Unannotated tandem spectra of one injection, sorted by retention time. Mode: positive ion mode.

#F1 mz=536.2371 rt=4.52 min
Peak	Product m/z	Relative %
1	105.0705	4
2	128.1011	4
3	148.0025	11
4	159.1219	5
5	199.1396	4
6	244.1456	4
7	250.1924	4
8	375.2344	4
9	377.2422	4
10	395.2553	6
11	396.2309	4
12	413.2741	6
13	457.2755	5
14	475.6807	7
15	484.2549	8
16	502.2652	8
17	503.2555	4
18	504.2427	6
19	517.1711	4
20	518.1941	4
21	518.2339	6
22	519.2037	4
23	520.2719	9
24	534.1948	8
25	536.2342	100

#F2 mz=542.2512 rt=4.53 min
Peak	Product m/z	Relative %
1	115.0330	3
2	135.1145	2
3	154.9985	2
4	172.0771	2
5	177.1157	2
6	194.1532	2
7	221.0532	3
8	242.0062	2
9	243.0274	4
10	283.2061	2
11	293.1798	2
12	295.2455	4
13	309.0331	2
14	310.9313	2
15	319.2346	2
16	337.2393	5
17	357.2690	2
18	462.2924	2
19	468.2255	3
20	502.2691	3
21	520.2098	2
22	524.2469	5
23	526.2277	3
24	542.2500	100

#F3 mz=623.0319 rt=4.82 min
Peak	Product m/z	Relative %
1	287.9482	6
2	289.9428	7
3	291.9360	5
4	331.9534	10
5	351.9591	10
6	373.9617	5
7	393.9680	24
8	413.9738	13
9	415.9721	12
10	455.9867	18
11	457.9797	9
12	475.9930	25
13	477.9882	38
14	478.9818	5
15	540.0050	100
16	541.0089	11
17	558.0173	27
18	559.0224	5
19	623.0318	93

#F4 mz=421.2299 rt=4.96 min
Peak	Product m/z	Relative %
1	99.0252	4
2	136.0802	4
3	146.9790	48
4	183.1473	4
5	184.0726	4
6	193.1425	4
7	202.9948	8
8	203.0418	12
9	204.0535	3
10	205.1262	6
11	220.1378	5
12	221.0515	56
13	222.0582	5
14	255.1042	4
15	268.8993	4
16	269.0219	5
17	272.0137	5
18	272.2386	3
19	275.1235	3
20	305.1202	4
21	306.1465	5
22	306.2237	4
23	311.1895	4
24	321.0917	4
25	321.1448	78
26	322.1454	14
27	323.1528	5
28	339.2267	3
29	345.0694	4
30	358.6514	4
31	361.2170	3
32	388.1510	3
33	421.2270	100

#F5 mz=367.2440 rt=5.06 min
Peak	Product m/z	Relative %
1	107.0755	5
2	119.0866	4
3	131.0834	4
4	141.0653	4
5	150.1315	4
6	154.1046	4
7	184.0756	6
8	231.9737	5
9	250.1145	4
10	289.0577	4
11	308.2479	5
12	309.2000	4
13	316.1042	4
14	365.1375	12
15	365.2074	8
16	365.2416	6
17	367.2412	100

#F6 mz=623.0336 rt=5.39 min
Peak	Product m/z	Relative %
1	168.0035	4
2	269.9367	5
3	289.9411	7
4	290.9295	4
5	329.9615	6
6	331.9518	8
7	351.9578	9
8	352.9465	4
9	353.9573	6
10	373.9668	4
11	393.9676	24
12	413.9769	15
13	415.9677	11
14	416.9516	4
15	437.1945	5
16	455.9867	17
17	457.9858	7
18	475.9893	19
19	476.9959	4
20	477.9885	35
21	540.0056	100
22	541.0044	11
23	558.0175	29
24	559.0201	7
25	623.0323	97

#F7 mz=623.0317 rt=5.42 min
Peak	Product m/z	Relative %
1	125.9921	6
2	269.9372	4
3	287.9444	4
4	289.9474	7
5	290.9312	5
6	329.9616	4
7	331.9579	10
8	333.9500	5
9	351.9584	9
10	353.9569	7
11	373.9652	6
12	393.9706	25
13	395.9589	4
14	413.9782	15
15	415.9756	15
16	437.1949	5
17	455.9893	22
18	457.9808	5
19	475.9956	27
20	477.9065	4
21	477.9861	40
22	478.9881	6
23	493.9969	4
24	540.0074	100
25	541.0107	13
26	558.0176	37
27	623.0327	98

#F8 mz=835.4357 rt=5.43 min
Peak	Product m/z	Relative %
1	184.0746	8
2	321.1361	8
3	421.1494	5
4	421.2320	59
5	422.2378	15
6	437.1045	7
7	437.1904	100
8	438.1933	27

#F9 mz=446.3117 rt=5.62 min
Peak	Product m/z	Relative %
1	125.0003	5
2	136.0614	100
3	137.0478	30
4	138.0498	5
5	173.1373	5
6	183.1464	5
7	184.0675	9
8	279.2276	6
9	446.3082	18

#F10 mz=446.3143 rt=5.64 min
Peak	Product m/z	Relative %
1	136.0616	100
2	137.0208	5
3	137.0453	45
4	184.0691	9
5	261.2239	7
6	321.2417	4

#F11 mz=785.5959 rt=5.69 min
Peak	Product m/z	Relative %
1	146.9726	7
2	168.0789	4
3	184.0194	4
4	184.0725	100
5	185.0797	16
6	263.2037	4
7	301.2230	4
8	355.2709	4
9	357.2755	50
10	358.2747	6
11	421.1861	7
12	593.2065	4

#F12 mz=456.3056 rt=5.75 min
Peak	Product m/z	Relative %
1	129.0688	47
2	135.1133	51
3	184.0726	100
4	189.1691	48
5	253.0825	47
6	282.0743	52
7	303.1998	54
8	327.1840	60
9	328.2643	51
10	375.2656	61
11	379.2221	51
12	380.9937	46
13	390.7542	46
14	415.2891	87

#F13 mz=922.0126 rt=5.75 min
Peak	Product m/z	Relative %
1	104.1107	5
2	105.1017	3
3	184.0744	14
4	197.1499	4
5	267.9764	3
6	282.9975	4
7	316.1342	4
8	349.2420	4
9	431.9252	4
10	483.2381	5
11	484.2505	5
12	542.3218	10
13	543.2960	6
14	644.0009	7
15	677.9703	4
16	709.1819	4
17	715.1062	3
18	789.9493	4
19	790.0040	3
20	922.0132	100

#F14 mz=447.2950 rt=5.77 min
Peak	Product m/z	Relative %
1	109.0970	7
2	125.0985	5
3	137.0437	100
4	138.0455	10
5	415.2639	14

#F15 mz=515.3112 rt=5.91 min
Peak	Product m/z	Relative %
1	104.1058	31
2	146.9812	11
3	313.2720	15
4	459.2456	100
5	460.2504	6

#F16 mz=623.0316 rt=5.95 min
Peak	Product m/z	Relative %
1	204.9665	6
2	247.9284	4
3	274.9337	5
4	287.9432	4
5	289.9392	11
6	290.0052	4
7	290.9280	4
8	291.9363	5
9	329.9549	5
10	331.9538	13
11	332.9391	4
12	333.9444	4
13	351.9584	10
14	352.9388	5
15	353.9529	9
16	373.9674	6
17	391.9747	5
18	393.9698	26
19	395.9624	4
20	411.9810	5
21	413.9790	21
22	415.9731	13
23	455.9879	24
24	457.9856	11
25	475.9905	23
26	477.9844	41
27	478.9854	6
28	540.0061	97
29	541.0086	12
30	558.0178	41
31	559.0117	6
32	623.0305	100

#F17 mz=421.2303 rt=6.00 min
Peak	Product m/z	Relative %
1	107.0652	5
2	126.0518	5
3	137.0355	5
4	141.0868	12
5	146.9785	55
6	147.1072	4
7	147.9830	4
8	184.0738	18
9	185.0824	5
10	199.0582	4
11	203.0462	26
12	221.0547	51
13	242.1310	6
14	261.1504	4
15	266.9800	4
16	321.1420	100
17	322.1432	9
18	331.2074	4
19	335.1684	8
20	336.1916	6
21	358.1965	4
22	359.2843	4
23	389.2976	5
24	421.2274	84

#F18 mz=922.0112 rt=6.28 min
Peak	Product m/z	Relative %
1	134.9993	4
2	146.9852	3
3	184.0771	14
4	185.0539	4
5	301.1464	6
6	314.9968	5
7	337.2644	6
8	341.3190	4
9	388.2122	4
10	414.8042	3
11	856.4858	4
12	922.0075	100

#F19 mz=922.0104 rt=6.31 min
Peak	Product m/z	Relative %
1	184.0715	15
2	204.0951	4
3	217.1131	4
4	264.2514	4
5	301.1439	6
6	343.2365	6
7	350.2249	4
8	526.2685	4
9	546.3502	6
10	922.0190	100

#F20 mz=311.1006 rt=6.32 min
Peak	Product m/z	Relative %
1	259.0672	5
2	264.0467	11
3	279.0733	100
4	280.0755	16
5	311.0987	25

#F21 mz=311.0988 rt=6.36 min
Peak	Product m/z	Relative %
1	259.0724	4
2	264.0229	5
3	264.0526	9
4	279.0709	100
5	280.0790	18
6	311.0977	23

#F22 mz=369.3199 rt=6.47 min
Peak	Product m/z	Relative %
1	109.1022	22
2	117.0731	7
3	119.0686	9
4	124.9922	6
5	126.0906	13
6	135.1189	9
7	137.0939	6
8	147.1126	7
9	161.1326	10
10	163.1195	6
11	168.1368	9
12	169.1072	13
13	169.1422	6
14	177.1315	6
15	182.1509	6
16	184.0715	10
17	196.1706	7
18	210.1878	13
19	215.1812	10
20	240.2656	100
21	241.2368	10
22	241.2728	26
23	243.2124	12
24	245.9499	8
25	266.2440	28
26	266.2863	60
27	267.2832	23
28	283.2665	8
29	289.1874	7
30	308.9429	6
31	309.2836	65
32	324.2450	7
33	324.3135	17
34	325.3069	6
35	325.3325	8
36	355.9423	7

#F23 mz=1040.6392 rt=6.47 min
Peak	Product m/z	Relative %
1	135.0011	7
2	149.1231	6
3	184.0695	4
4	212.1818	5
5	252.2643	11
6	254.2137	9
7	264.1851	5
8	264.2669	95
9	265.2723	18
10	282.2763	11
11	398.9962	4
12	465.9197	4
13	488.4113	7
14	506.4623	5
15	518.3882	10
16	518.4556	19
17	519.4604	11
18	536.3754	14
19	536.4652	100
20	537.4615	33
21	538.4894	6
22	547.3561	6
23	554.4601	5
24	646.7538	4
25	698.5298	10
26	860.5657	5
27	1022.6397	11
28	1023.6212	10

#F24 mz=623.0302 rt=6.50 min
Peak	Product m/z	Relative %
1	186.9658	4
2	245.9379	5
3	269.9304	6
4	274.9311	5
5	287.9512	8
6	289.9428	12
7	290.9260	7
8	291.9396	5
9	292.9296	4
10	311.9498	5
11	329.9585	7
12	331.9521	12
13	333.9462	7
14	351.9600	12
15	352.9503	6
16	353.9605	5
17	373.9612	5
18	393.9688	31
19	413.9783	18
20	415.9737	15
21	455.9870	21
22	457.9811	7
23	475.9907	22
24	477.9876	44
25	478.9887	7
26	493.9961	5
27	540.0070	100
28	541.0104	14
29	542.0109	4
30	558.0190	28
31	559.0130	6
32	623.0339	87

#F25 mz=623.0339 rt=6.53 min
Peak	Product m/z	Relative %
1	184.0758	6
2	245.9307	5
3	247.9321	4
4	269.9323	5
5	287.9470	5
6	289.9427	7
7	329.9508	4
8	331.9574	12
9	333.9533	5
10	351.9167	4
11	351.9612	11
12	352.9327	4
13	353.9449	4
14	373.9681	10
15	393.9731	25
16	394.9602	4
17	395.9719	5
18	413.9742	23
19	414.9572	6
20	415.9761	15
21	455.9879	18
22	457.9840	7
23	475.9975	26
24	477.9926	45
25	478.9681	4
26	479.0014	6
27	540.0070	100
28	541.0137	10
29	558.0127	27
30	559.0237	6
31	623.0331	98

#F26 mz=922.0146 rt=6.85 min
Peak	Product m/z	Relative %
1	134.9991	7
2	146.9819	5
3	184.0526	5
4	184.0752	23
5	204.0841	5
6	218.9140	5
7	301.1454	19
8	334.2572	5
9	421.2021	6
10	553.2304	5
11	573.4731	5
12	922.0087	100

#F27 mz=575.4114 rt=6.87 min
Peak	Product m/z	Relative %
1	135.0024	2
2	163.0125	2
3	175.9969	2
4	184.0458	2
5	184.0743	7
6	193.8403	2
7	222.1522	3
8	240.1037	2
9	266.9894	2
10	301.0322	2
11	333.2190	3
12	371.0098	3
13	397.2975	2
14	452.7932	2
15	460.2259	2
16	477.2886	2
17	572.5177	2
18	575.4111	100

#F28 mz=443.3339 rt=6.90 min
Peak	Product m/z	Relative %
1	179.1146	1
2	182.8841	1
3	184.0565	2
4	184.0741	2
5	201.1218	1
6	210.1425	1
7	218.1266	1
8	286.1917	1
9	443.3313	100

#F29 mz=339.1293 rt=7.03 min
Peak	Product m/z	Relative %
1	264.0527	7
2	279.0026	6
3	279.0729	100
4	280.0704	8
5	297.0797	60
6	298.0847	11
7	339.1264	5

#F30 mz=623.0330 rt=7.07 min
Peak	Product m/z	Relative %
1	125.9909	7
2	184.0719	9
3	248.9779	5
4	265.9424	4
5	269.9376	4
6	287.9406	7
7	289.9461	5
8	290.9293	9
9	331.9570	10
10	332.9385	4
11	333.9508	5
12	335.2585	9
13	351.9669	8
14	353.9513	6
15	371.9626	4
16	373.9531	6
17	391.9512	4
18	393.9672	24
19	395.9733	6
20	413.9760	14
21	415.9684	15
22	455.9946	20
23	457.9842	11
24	475.9966	29
25	477.9135	4
26	477.9874	44
27	478.9751	6
28	539.8985	9
29	540.0032	100
30	541.0055	16
31	557.9343	6
32	558.0192	34
33	559.0140	5
34	623.0328	98

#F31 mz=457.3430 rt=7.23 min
Peak	Product m/z	Relative %
1	121.1038	3
2	169.0276	3
3	184.0741	14
4	229.0771	3
5	241.0667	5
6	295.2018	3
7	339.2923	3
8	345.1410	3
9	457.3480	100

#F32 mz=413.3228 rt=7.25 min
Peak	Product m/z	Relative %
1	95.0820	6
2	113.0922	5
3	139.0863	5
4	184.0768	8
5	185.0815	6
6	248.2040	5
7	337.1993	15
8	413.3247	100

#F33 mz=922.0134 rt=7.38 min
Peak	Product m/z	Relative %
1	146.9865	5
2	184.0745	13
3	204.0872	5
4	301.1047	5
5	301.1429	12
6	337.2773	5
7	371.9580	5
8	374.9803	5
9	461.9976	5
10	782.5987	4
11	789.9827	7
12	922.0178	100

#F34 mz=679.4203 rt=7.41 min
Peak	Product m/z	Relative %
1	123.0753	1
2	135.0002	2
3	184.0274	2
4	184.0725	11
5	194.9595	1
6	217.0380	2
7	335.2592	1
8	337.0944	1
9	365.1408	3
10	392.2275	2
11	422.2328	1
12	471.2910	1
13	650.3548	1
14	677.3557	2
15	677.4124	2
16	679.4185	100

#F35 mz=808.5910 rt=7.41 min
Peak	Product m/z	Relative %
1	146.9811	32
2	184.0329	8
3	184.0730	100
4	625.5210	12
5	626.5147	4
6	749.5254	6
7	808.5879	8

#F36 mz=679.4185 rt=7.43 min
Peak	Product m/z	Relative %
1	135.0035	4
2	176.9970	3
3	184.0737	14
4	200.9477	3
5	209.1032	3
6	306.9730	2
7	337.1031	2
8	340.3029	2
9	365.1104	2
10	379.2437	2
11	387.2620	2
12	403.2530	2
13	421.2302	3
14	677.4155	3
15	679.4134	100

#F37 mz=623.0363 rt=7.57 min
Peak	Product m/z	Relative %
1	184.0732	4
2	204.9794	5
3	247.9404	4
4	269.9336	4
5	269.9914	4
6	274.9277	4
7	287.9430	6
8	289.9146	4
9	289.9423	12
10	290.9364	6
11	291.9390	5
12	292.9277	6
13	309.9348	5
14	311.9409	8
15	331.9511	12
16	349.9600	5
17	351.9635	10
18	352.9379	4
19	353.9568	6
20	373.9670	5
21	393.9711	30
22	411.9871	4
23	413.9700	13
24	415.9649	14
25	455.9897	25
26	457.9882	8
27	475.9955	23
28	477.9884	43
29	478.9789	5
30	539.8925	6
31	540.0039	100
32	541.0080	17
33	557.9203	4
34	558.0175	29
35	559.0195	5
36	623.0366	77

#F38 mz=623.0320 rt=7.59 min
Peak	Product m/z	Relative %
1	269.9424	5
2	289.9365	6
3	290.9382	5
4	331.9230	4
5	331.9554	12
6	351.9439	6
7	351.9675	6
8	353.9588	7
9	393.9676	25
10	395.9640	5
11	411.9916	4
12	413.9859	10
13	415.9490	7
14	415.9745	9
15	455.9866	18
16	457.9867	5
17	475.9961	18
18	476.9992	6
19	477.9912	41
20	478.9784	5
21	540.0038	100
22	541.0029	9
23	558.0159	35
24	558.9982	4
25	623.0300	83

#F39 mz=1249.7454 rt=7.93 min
Peak	Product m/z	Relative %
1	135.0030	6
2	184.0732	13
3	577.5384	6
4	697.4216	6
5	697.4742	6
6	756.5456	9
7	760.5280	5
8	782.3984	6
9	782.5648	30
10	783.5796	11
11	808.5676	9
12	1249.7377	100

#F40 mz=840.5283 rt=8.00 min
Peak	Product m/z	Relative %
1	146.9826	25
2	184.0742	100
3	185.0742	9
4	200.9458	9
5	208.0024	4
6	417.3065	7
7	577.5067	5
8	599.5053	12
9	600.4866	4
10	600.5199	5
11	654.6235	4
12	723.4187	4
13	723.5042	10
14	724.4876	5
15	778.6171	5
16	782.5557	18
17	783.5627	13
18	784.5449	5
19	837.6747	5

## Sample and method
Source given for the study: animalia
Acquired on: maXis
Preparation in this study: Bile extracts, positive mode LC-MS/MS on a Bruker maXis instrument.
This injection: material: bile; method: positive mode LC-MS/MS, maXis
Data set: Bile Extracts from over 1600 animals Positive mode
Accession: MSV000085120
